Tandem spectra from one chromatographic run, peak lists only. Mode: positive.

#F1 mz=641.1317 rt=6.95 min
303.0479: 100; 177.0543: 29; 304.0451: 12
207.0638: 6; 233.1877: 6; 325.1025: 6
163.0360: 6; 178.0575: 5

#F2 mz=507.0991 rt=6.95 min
331.0795: 100; 332.0855: 21; 177.0500: 11
507.1003: 5

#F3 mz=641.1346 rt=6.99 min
303.0497: 100; 177.0544: 37; 304.0535: 21
207.0627: 6; 339.1121: 5; 407.1683: 5
641.1437: 5; 178.0684: 5; 321.0929: 4

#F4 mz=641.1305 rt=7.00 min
303.0504: 100; 177.0539: 35; 304.0525: 17
163.0463: 6; 321.0950: 5; 339.1044: 5
207.0675: 4

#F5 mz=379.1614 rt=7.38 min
149.0602: 100; 177.0532: 40; 121.0640: 28
167.0704: 12; 150.0658: 7; 178.0615: 7
163.0755: 6; 123.1380: 6; 133.0615: 5
160.0610: 5; 205.1225: 5; 77.0415: 5
195.0656: 5; 321.1016: 4

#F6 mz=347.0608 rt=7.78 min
332.0539: 100; 286.0513: 96; 314.0393: 77
314.1031: 31; 185.1020: 29; 97.0608: 27
99.0478: 23; 125.0569: 23

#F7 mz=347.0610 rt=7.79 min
332.0513: 100; 286.0447: 61; 314.0421: 60
333.0533: 41; 315.0422: 38; 162.0914: 14
171.1159: 12; 277.2467: 12; 287.1469: 12
183.1303: 11; 95.0862: 11; 205.0866: 11

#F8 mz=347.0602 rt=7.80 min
332.0505: 100; 314.0421: 82; 286.0486: 47
258.0439: 34; 287.0571: 34; 187.0767: 15
192.1521: 13; 259.0075: 13; 123.1140: 12
275.1364: 12; 261.0743: 12; 145.1030: 10
315.0383: 10

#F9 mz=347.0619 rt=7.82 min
332.0550: 100; 314.0407: 79; 286.0459: 45
315.0426: 29; 258.0509: 19; 333.0531: 17
239.1815: 14; 137.0403: 13; 201.0757: 12
331.0453: 12; 183.1101: 11; 293.1389: 10
287.0422: 10

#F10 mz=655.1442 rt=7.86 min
317.0622: 100; 177.0529: 29; 318.0637: 18
178.0578: 8; 339.0984: 7; 207.1280: 6
207.0696: 6; 78.0572: 6; 321.0761: 5
320.0679: 5; 152.0466: 5

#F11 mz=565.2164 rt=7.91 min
177.0532: 100; 339.1038: 24; 178.0564: 12
321.0976: 10

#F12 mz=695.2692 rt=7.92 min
291.0829: 100; 167.0337: 88; 177.0537: 73
309.0998: 38; 97.0270: 28; 207.1359: 23
292.0925: 16; 310.1115: 14; 339.1248: 13
273.0714: 12; 245.0854: 10; 98.0328: 8
178.0627: 8; 667.8079: 7; 168.0415: 6
291.1888: 5; 191.1292: 5; 99.0410: 5

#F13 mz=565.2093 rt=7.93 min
177.0549: 100; 178.0589: 15; 339.1054: 12
321.0941: 8; 340.1230: 5; 195.0793: 4

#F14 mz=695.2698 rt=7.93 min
291.0865: 100; 167.0334: 89; 177.0551: 56
309.0951: 45; 97.0282: 22; 207.1346: 19
292.0881: 13; 245.0820: 9; 168.0402: 8
310.1000: 8; 178.0563: 7; 273.0766: 5
339.1054: 5

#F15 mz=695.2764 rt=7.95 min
291.0856: 100; 177.0539: 89; 167.0341: 60
309.0956: 34; 207.1371: 30; 97.0280: 24
292.0903: 16; 168.0393: 9; 245.0873: 7
273.0749: 7; 178.0598: 5; 310.0923: 5

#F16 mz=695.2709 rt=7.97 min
291.0856: 100; 177.0543: 96; 167.0325: 87
309.0968: 44; 207.1383: 28; 292.0865: 23
97.0282: 23; 178.0591: 11; 273.0761: 11
245.0759: 7; 168.0393: 6; 299.1805: 5
189.1233: 5; 310.0977: 4; 225.1488: 4
339.1053: 4

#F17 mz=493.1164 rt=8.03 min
331.0809: 100; 332.0803: 13; 181.0892: 4

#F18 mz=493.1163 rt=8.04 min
331.0780: 100; 332.0827: 7; 245.0777: 4

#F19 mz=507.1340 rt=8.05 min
345.0976: 100; 346.0950: 19; 346.1365: 17
177.0582: 11; 347.0974: 6; 345.2363: 5

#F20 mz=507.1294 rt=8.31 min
345.0999: 100; 346.1003: 21; 327.1869: 4

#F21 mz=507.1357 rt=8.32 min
345.0949: 100; 346.1026: 21; 507.1410: 13
347.1010: 5

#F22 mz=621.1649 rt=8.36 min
177.0539: 100; 353.0909: 20; 178.0548: 17
207.0648: 8; 354.0868: 5; 427.1208: 5
90.0511: 4; 152.0384: 4; 311.0937: 4
508.3108: 4; 427.2379: 4

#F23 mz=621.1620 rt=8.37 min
177.0538: 100; 353.0844: 29; 178.0562: 14
151.0379: 5

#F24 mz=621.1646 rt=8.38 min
177.0537: 100; 353.0872: 23; 178.0555: 13
354.1001: 5; 311.0846: 5

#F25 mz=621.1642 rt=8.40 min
177.0538: 100; 353.0811: 23; 178.0566: 19
354.0930: 8

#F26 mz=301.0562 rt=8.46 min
286.0446: 100; 287.0469: 26; 183.1122: 23
155.0832: 16; 157.1015: 12; 184.1143: 11
143.0799: 10; 185.1297: 10; 223.1431: 10
93.0685: 10; 119.0828: 10; 197.1308: 8
121.0968: 8; 109.0997: 8; 107.0851: 8
225.1572: 8; 171.1127: 7; 254.1983: 7

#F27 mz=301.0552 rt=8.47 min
286.0477: 100; 168.0053: 20; 287.0534: 19
155.0853: 14; 143.0848: 12; 197.1320: 10
157.1007: 10; 253.1962: 10; 145.1009: 9
183.1145: 9; 121.0274: 8; 169.1017: 8
211.1437: 7; 159.1126: 6; 99.0406: 5
158.1045: 5; 254.1946: 5; 271.0581: 5

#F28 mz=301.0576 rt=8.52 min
286.0466: 100; 253.1949: 34; 168.0090: 27
169.0957: 25; 287.0498: 23; 197.1326: 22
183.1113: 18; 135.1169: 15; 95.0854: 12
211.1500: 12; 147.1145: 12; 254.2027: 11
286.1478: 11; 105.0680: 11; 147.0857: 11
199.1537: 11; 81.0679: 10; 198.1460: 10

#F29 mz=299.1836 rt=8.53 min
286.0468: 100; 253.1953: 60; 183.1203: 38
157.1037: 34; 145.0993: 30; 93.0712: 25
169.1005: 25; 168.0026: 21; 197.1350: 21
211.1438: 20; 107.0831: 19; 155.0862: 19
185.1357: 19; 95.0850: 17; 143.0836: 17
81.0687: 16; 135.1281: 15; 105.0695: 15

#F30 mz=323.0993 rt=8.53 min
177.0546: 100; 145.0275: 19; 177.1220: 13
178.0585: 11; 117.0328: 7; 215.1384: 7
231.0698: 6; 95.0971: 6; 205.1503: 6
87.0786: 5; 271.2507: 5

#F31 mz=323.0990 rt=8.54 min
177.0541: 100; 145.0279: 32; 178.0601: 15
117.0316: 13; 83.0476: 8; 247.0567: 6
84.0545: 5; 122.0392: 5; 163.0419: 5

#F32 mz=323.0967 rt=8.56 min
177.0542: 100; 145.0285: 21; 178.0594: 14
163.0372: 14; 177.1312: 6; 137.0612: 6
135.0818: 5; 111.0885: 5; 146.0389: 4
117.0315: 4

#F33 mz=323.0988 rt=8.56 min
177.0546: 100; 145.0271: 35; 178.0642: 13
117.0352: 11; 163.0671: 7; 146.0342: 6
71.0441: 5; 83.0976: 5; 163.1231: 5

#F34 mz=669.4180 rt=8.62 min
299.1980: 100; 281.1923: 46; 317.2088: 26
335.2256: 24; 253.1922: 21; 300.2032: 17
271.1980: 13; 336.2651: 11; 197.1350: 10
336.2218: 8; 318.2171: 8; 183.1128: 7
177.0496: 6; 81.0670: 6; 333.2196: 5
243.1657: 5; 143.1070: 5; 641.8695: 5

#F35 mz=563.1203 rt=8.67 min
315.0860: 100; 316.0886: 22; 177.0499: 10
339.1105: 6; 317.0900: 4

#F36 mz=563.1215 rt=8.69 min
315.0859: 100; 316.0886: 23; 177.0548: 6
317.0936: 5

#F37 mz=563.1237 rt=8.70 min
315.0859: 100; 316.0888: 22

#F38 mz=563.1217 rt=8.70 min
315.0858: 100; 316.0882: 23

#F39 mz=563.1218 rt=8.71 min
315.0844: 100; 316.0863: 23

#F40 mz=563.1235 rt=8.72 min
315.0851: 100; 316.0875: 19

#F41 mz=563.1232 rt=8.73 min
315.0862: 100; 316.0894: 16

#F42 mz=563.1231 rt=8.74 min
315.0861: 100; 316.0892: 18

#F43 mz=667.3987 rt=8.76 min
351.2169: 100; 352.2184: 29; 287.1968: 12
269.1886: 8; 315.1861: 7; 353.2453: 5
316.1973: 5; 297.1879: 4; 333.2098: 4
145.1000: 4; 352.2834: 4

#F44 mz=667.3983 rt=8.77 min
351.2166: 100; 352.2168: 15; 315.1988: 15
333.2045: 5; 287.2009: 5; 297.1852: 4
263.1848: 4

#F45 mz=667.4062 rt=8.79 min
351.2142: 100; 315.1963: 23; 297.1842: 20
352.2182: 19; 333.2173: 9; 287.2019: 6
269.1967: 5; 249.1490: 4; 200.0671: 4
573.3851: 4

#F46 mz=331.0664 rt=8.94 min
316.0583: 100; 270.0468: 76; 298.0488: 60
242.0476: 48; 317.0629: 28; 161.1350: 27
299.0432: 27; 227.1479: 22; 145.0991: 22
316.1217: 22; 230.0786: 20; 251.1674: 18
143.0815: 14; 253.1590: 14; 187.1417: 14
143.1254: 13; 173.0949: 13

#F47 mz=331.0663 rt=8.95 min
316.0539: 100; 270.0522: 94; 298.0455: 92
242.0550: 39; 161.1360: 39; 271.0533: 27
315.1888: 22; 199.1067: 21; 272.0812: 20
269.1931: 19; 67.0556: 16; 317.0540: 16
225.1725: 16; 299.0513: 16; 315.0480: 14
147.0788: 13; 121.1055: 13; 197.1140: 13

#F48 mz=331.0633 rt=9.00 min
316.0627: 100; 270.0517: 96; 298.0461: 88
317.0621: 34; 242.0558: 24; 271.0515: 23
299.0571: 17; 315.0453: 17; 105.0722: 16
175.1100: 14; 95.0865: 13; 119.0813: 12
81.0681: 12; 297.1873: 11; 243.0568: 11
183.1190: 11; 211.1127: 11; 229.1699: 10

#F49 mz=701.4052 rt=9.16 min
351.2181: 100; 315.1971: 38; 352.2149: 24
135.0780: 23; 333.2117: 22; 297.1873: 21
269.1853: 13; 287.2032: 12; 253.1948: 12
317.2030: 10; 161.0954: 9; 175.1115: 8
270.1937: 8; 316.1965: 7; 217.1141: 7
199.1102: 6; 334.2067: 6; 207.1364: 6

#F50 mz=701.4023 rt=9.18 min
351.2177: 100; 315.1962: 59; 297.1879: 30
135.0811: 25; 333.2001: 25; 298.1861: 21
316.1974: 18; 352.2235: 18; 269.1877: 14
287.1971: 13; 175.1157: 12; 161.0953: 11
121.0698: 10; 217.1171: 8; 315.3227: 8
195.1486: 7; 334.2133: 7; 279.1696: 7

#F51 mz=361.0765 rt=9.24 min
346.0677: 100; 197.0418: 42; 328.0594: 33
328.1072: 32; 300.0644: 23; 271.0552: 15
275.0924: 13; 288.0742: 12; 331.0432: 12
347.0761: 12; 121.1084: 11; 273.0766: 10
332.0544: 10; 276.1132: 9; 345.0436: 9
179.0822: 9

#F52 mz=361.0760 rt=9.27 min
346.0658: 100; 197.0424: 33; 328.0631: 19
300.0656: 18; 272.0592: 13; 303.0889: 13
275.0852: 12; 301.0576: 11; 345.0508: 10
347.0787: 9; 271.0578: 9; 93.0755: 8
273.1872: 8; 288.0586: 8; 149.1010: 7
198.0523: 6; 193.8216: 6; 187.8473: 6

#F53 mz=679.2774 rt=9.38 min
191.1417: 100; 291.0827: 84; 177.0579: 72
167.0350: 49; 97.0273: 30; 245.0739: 22
309.0976: 21; 191.1826: 20; 192.1483: 19
211.1702: 16; 292.0895: 13; 168.0331: 11
273.0721: 8; 209.1529: 7; 387.2856: 6
310.1000: 6; 117.0399: 6

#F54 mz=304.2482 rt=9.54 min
232.2049: 100; 233.2102: 16; 122.0962: 8
69.0715: 6; 81.0689: 6; 95.0872: 6
173.0936: 4; 109.1060: 4; 159.1128: 4
173.1358: 4; 230.1898: 4

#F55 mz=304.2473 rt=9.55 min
232.2058: 100; 233.2085: 23; 69.0687: 8
122.0952: 6; 81.0689: 5; 121.0975: 5
105.0674: 5; 95.0857: 5; 135.1181: 4
93.0717: 4; 234.2041: 4

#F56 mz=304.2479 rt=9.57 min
232.2054: 100; 233.2066: 19; 69.0687: 9
122.0964: 7; 121.0977: 6; 105.0673: 5
109.1008: 4; 148.1091: 4; 192.1365: 4

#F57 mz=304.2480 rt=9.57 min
232.2047: 100; 233.2109: 14; 69.0696: 8
122.0971: 6; 81.0685: 4

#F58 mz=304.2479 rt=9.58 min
232.2057: 100; 233.2083: 21; 69.0697: 9
122.0962: 8; 95.0856: 5; 107.0844: 5
105.0671: 5

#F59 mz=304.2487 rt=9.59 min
232.2053: 100; 233.2080: 20; 122.0968: 10
69.0698: 6; 95.0839: 5; 148.1155: 4

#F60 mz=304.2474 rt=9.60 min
232.2057: 100; 233.2097: 16; 69.0692: 8
122.0974: 6; 119.0848: 5; 133.0993: 5
95.0880: 4

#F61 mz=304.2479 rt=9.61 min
232.2056: 100; 233.2099: 21; 95.0844: 8
122.0970: 7; 69.0685: 7; 109.1002: 6
203.1768: 5; 121.0994: 4

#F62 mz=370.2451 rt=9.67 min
159.1159: 100; 299.2007: 33; 145.1026: 17
269.1989: 15; 161.1289: 14; 300.2083: 13
183.1107: 12; 209.1404: 11; 253.1955: 11
315.2001: 11; 287.1890: 10; 271.2039: 9
175.1110: 8; 157.0960: 8; 173.1291: 8
290.2113: 7; 272.2173: 7; 81.0676: 7

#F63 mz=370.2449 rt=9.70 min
159.1153: 100; 299.1938: 32; 287.1942: 20
269.1852: 17; 297.1820: 17; 157.1037: 15
271.2014: 15; 253.1940: 14; 160.1128: 13
145.0997: 13; 161.1351: 12; 185.1566: 10
171.1276: 10; 131.0860: 9; 254.2023: 9
119.0854: 8; 169.1000: 8; 317.2148: 8

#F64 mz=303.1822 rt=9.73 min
232.2065: 100; 69.0699: 12; 122.0973: 12
233.2154: 10; 95.0845: 9; 145.1014: 7
107.0866: 7; 203.1739: 5; 91.0534: 5
159.1141: 5; 67.0513: 5; 143.0813: 5
148.1131: 5; 230.1956: 5; 119.0865: 5
109.0974: 4; 173.1383: 4

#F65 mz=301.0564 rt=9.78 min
286.0436: 100; 232.2044: 44; 287.0531: 18
119.0833: 18; 159.1192: 16; 185.1308: 14
169.0965: 12; 285.0339: 11; 227.1725: 9
144.0891: 9; 69.0712: 8; 91.0512: 8
258.0505: 8; 163.1452: 8; 160.1186: 8
288.0669: 8; 107.0869: 7; 187.1508: 7

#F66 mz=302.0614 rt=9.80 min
286.0460: 100; 232.2046: 76; 287.0478: 18
95.0850: 11; 159.1104: 9; 107.0848: 8
119.0871: 8; 147.1131: 8; 122.0949: 7
285.0377: 7; 69.0683: 6; 81.0678: 6
145.1036: 6; 143.0835: 6; 121.0971: 5
288.0481: 5; 173.1362: 5; 133.0997: 5

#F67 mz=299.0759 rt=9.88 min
266.0580: 100; 284.0676: 61; 286.0454: 42
238.0628: 30; 267.0616: 19; 145.0980: 16
238.1077: 15; 93.0687: 10; 285.0656: 10
105.0681: 9; 268.0544: 8; 157.0948: 8
185.1281: 7; 199.1118: 7; 266.1327: 7
97.1004: 7; 239.0631: 7; 119.0826: 7

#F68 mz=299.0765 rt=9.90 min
266.0559: 100; 284.0621: 56; 286.0461: 38
238.0666: 32; 267.0604: 19; 285.0651: 11
95.0865: 10; 159.1216: 9; 145.0998: 8
143.0803: 8; 105.0709: 7; 183.1186: 7
81.0227: 7; 239.0675: 7; 269.0330: 7
195.1371: 6; 255.0579: 6; 97.0603: 6

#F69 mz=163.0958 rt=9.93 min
107.0488: 100; 79.0532: 12; 77.0415: 11
105.0542: 7; 91.0522: 7; 108.0554: 4

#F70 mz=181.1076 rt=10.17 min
107.0844: 100; 135.1157: 59; 93.0702: 52
95.0842: 36; 79.0527: 32; 91.0549: 29
121.1019: 29; 81.0680: 21; 163.1076: 21
119.0821: 19; 105.0676: 18; 77.0380: 16
139.0726: 13; 145.1004: 12; 121.0660: 10
107.0519: 9; 94.0720: 9; 67.0532: 8

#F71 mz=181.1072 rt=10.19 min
107.0844: 100; 93.0692: 79; 135.1160: 61
91.0536: 42; 79.0528: 37; 105.0680: 35
95.0847: 35; 121.1015: 34; 145.0990: 27
81.0682: 26; 163.1118: 24; 121.0639: 21
119.0840: 18; 77.0386: 17; 69.0686: 12
139.0746: 10; 94.0766: 9; 108.0847: 8

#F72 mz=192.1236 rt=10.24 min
119.0487: 100; 91.0532: 54; 120.0506: 20
65.0377: 9; 135.0380: 5; 72.0419: 5
100.0788: 4

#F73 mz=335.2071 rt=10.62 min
95.0862: 100; 159.1158: 28; 119.0857: 17
197.1278: 16; 133.1016: 16; 201.1295: 16
299.1978: 15; 145.1005: 15; 223.1383: 14
143.0887: 14; 93.0698: 14; 173.1306: 13
105.0711: 13; 107.0868: 13; 209.1200: 12
81.0683: 12; 135.0831: 12; 161.0941: 11

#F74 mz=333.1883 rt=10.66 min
95.0859: 100; 81.0685: 27; 93.0687: 26
201.1258: 26; 145.1000: 24; 107.0882: 24
133.0980: 24; 159.1195: 22; 187.1071: 22
175.1117: 20; 197.1269: 20; 205.1214: 20
119.0837: 19; 131.0827: 19; 161.0967: 17
223.1333: 17; 67.0535: 17; 287.1998: 16

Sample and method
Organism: Eremophila flabellata
Acquired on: micrOTOF-Q II
Preparation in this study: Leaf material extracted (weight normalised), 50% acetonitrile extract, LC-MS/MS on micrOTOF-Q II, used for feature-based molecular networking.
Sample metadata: material: leaf extract; setting: eremean; phylogenetic clade: h12
Data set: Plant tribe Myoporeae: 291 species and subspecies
